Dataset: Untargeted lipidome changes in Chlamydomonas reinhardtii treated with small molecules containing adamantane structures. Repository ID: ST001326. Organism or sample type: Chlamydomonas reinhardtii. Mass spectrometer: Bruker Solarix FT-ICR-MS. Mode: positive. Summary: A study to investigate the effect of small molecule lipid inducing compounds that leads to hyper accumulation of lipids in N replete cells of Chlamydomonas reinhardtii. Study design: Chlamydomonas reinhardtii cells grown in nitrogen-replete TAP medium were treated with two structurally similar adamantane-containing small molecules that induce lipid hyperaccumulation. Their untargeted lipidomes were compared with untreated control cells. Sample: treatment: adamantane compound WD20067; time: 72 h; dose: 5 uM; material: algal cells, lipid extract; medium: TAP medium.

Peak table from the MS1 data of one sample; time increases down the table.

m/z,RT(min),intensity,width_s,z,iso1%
1928.051,24.68,4.3e6,11,-,-
290.879,24.68,4.1e6,4,-,-
799.576,24.68,3.6e6,19,-,-
1447.024,24.68,2.9e6,7,1,79
1464.015,24.68,2.4e6,8,1,108
1627.807,24.68,2.2e6,13,1,90
778.524,24.68,2.1e6,8,-,-
577.505,24.68,2.1e6,10,-,-
732.555,24.68,2.0e6,14,-,-
1467.992,24.68,2.0e6,8,-,-
647.848,24.68,1.9e6,5,-,-
217.885,24.69,8.7e6,5,2,21
1940.574,24.69,4.8e6,10,-,-
871.799,24.69,3.6e6,3,-,-
800.610,24.69,3.2e6,11,1,56
436.217,24.69,2.2e6,35,-,-
1560.986,24.70,4.0e6,16,1,123
1627.552,24.70,2.5e6,15,1,79
1654.084,24.70,2.0e6,13,1,100
690.494,24.71,8.0e6,11,1,40
871.022,24.71,8.0e6,21,-,-
774.474,24.71,4.1e6,10,1,51
647.328,24.71,2.1e6,7,-,-
717.512,24.71,1.9e6,15,-,-
872.159,24.72,4.1e6,9,-,-
1944.784,24.72,2.9e6,11,-,-
1533.490,24.72,2.2e6,27,1,100
1586.999,24.72,2.1e6,17,1,88
774.559,24.73,6.6e6,4,1,46
872.632,24.73,5.9e6,5,-,-
871.857,24.73,4.1e6,19,-,-
887.461,24.73,2.9e6,16,-,-
1562.998,24.73,2.5e6,7,-,-
800.574,24.73,2.3e6,7,-,-
716.452,24.73,2.2e6,20,1,49
1766.037,24.73,1.9e6,40,-,-
174.317,24.74,4.8e6,12,-,-
1744.356,24.74,4.7e6,21,-,-
798.535,24.74,3.0e6,6,-,-
1923.911,24.74,3.0e6,10,-,-
174.310,24.75,2.5e6,9,-,-
1488.964,24.75,2.0e6,9,-,-
1533.733,24.78,2.5e6,9,1,104
1745.360,24.78,2.2e6,17,-,-
647.400,24.78,2.1e6,3,-,-
871.139,24.79,3.0e6,7,-,-
174.311,24.80,3.0e6,7,-,-
580.945,24.80,2.7e6,13,-,-
1800.976,24.80,2.4e6,15,-,-
871.720,24.81,9.2e6,3,2,96
580.677,24.81,4.8e6,11,3,108
870.832,24.81,4.6e6,12,3,101
218.148,24.81,4.0e6,27,-,-
580.700,24.81,3.1e6,14,-,-
435.518,24.81,2.7e6,9,2,47
1740.813,24.81,2.4e6,11,-,-
1746.761,24.81,1.8e6,12,-,-
581.370,24.81,1.8e6,21,-,-
174.331,24.81,1.8e6,18,-,-
174.317,24.82,7.3e6,15,-,-
435.499,24.82,3.9e6,13,2,44
1745.282,24.82,2.9e6,11,-,-
1511.973,24.82,2.1e6,5,-,-
893.539,24.82,2.0e6,7,-,-
581.314,24.82,1.9e6,15,-,-
218.135,24.83,8.6e6,29,-,-
174.320,24.83,7.2e6,5,-,-
290.835,24.83,5.3e6,33,-,-
217.913,24.83,3.0e6,8,-,-
1740.914,24.83,1.9e6,14,-,-
1799.969,24.83,1.8e6,13,-,-
290.870,24.84,4.8e6,23,-,-
174.516,24.84,3.9e6,24,-,-
174.328,24.84,2.8e6,8,-,-
174.513,24.84,2.7e6,17,-,-
873.652,24.84,2.6e6,22,-,-
872.803,24.84,2.6e6,21,-,-
580.842,24.84,2.1e6,21,3,168
1744.584,24.85,4.2e6,19,1,45
647.072,24.85,2.1e6,3,-,-
580.647,24.86,3.3e6,17,3,100
218.390,24.86,1.8e6,26,-,-
174.320,24.88,7.0e6,9,-,-
580.611,24.88,2.8e6,13,2,73
291.191,24.88,2.3e6,29,-,-
580.773,24.88,1.9e6,21,3,105
217.908,24.89,5.4e6,12,-,-
1940.562,24.89,4.7e6,17,-,-
872.139,24.89,4.4e6,5,-,-
437.250,24.89,3.8e6,31,-,-
1489.811,24.89,2.3e6,3,1,61
637.547,24.89,1.9e6,12,-,-
871.776,24.90,6.2e6,15,-,-
647.222,24.90,2.1e6,7,-,-
1436.004,24.90,2.0e6,11,1,110
217.886,24.91,9.0e6,17,-,-
174.310,24.91,2.6e6,9,-,-
1745.739,24.92,3.9e6,5,-,-
1421.134,24.92,3.6e6,23,1,89
1467.979,24.92,2.4e6,7,-,-
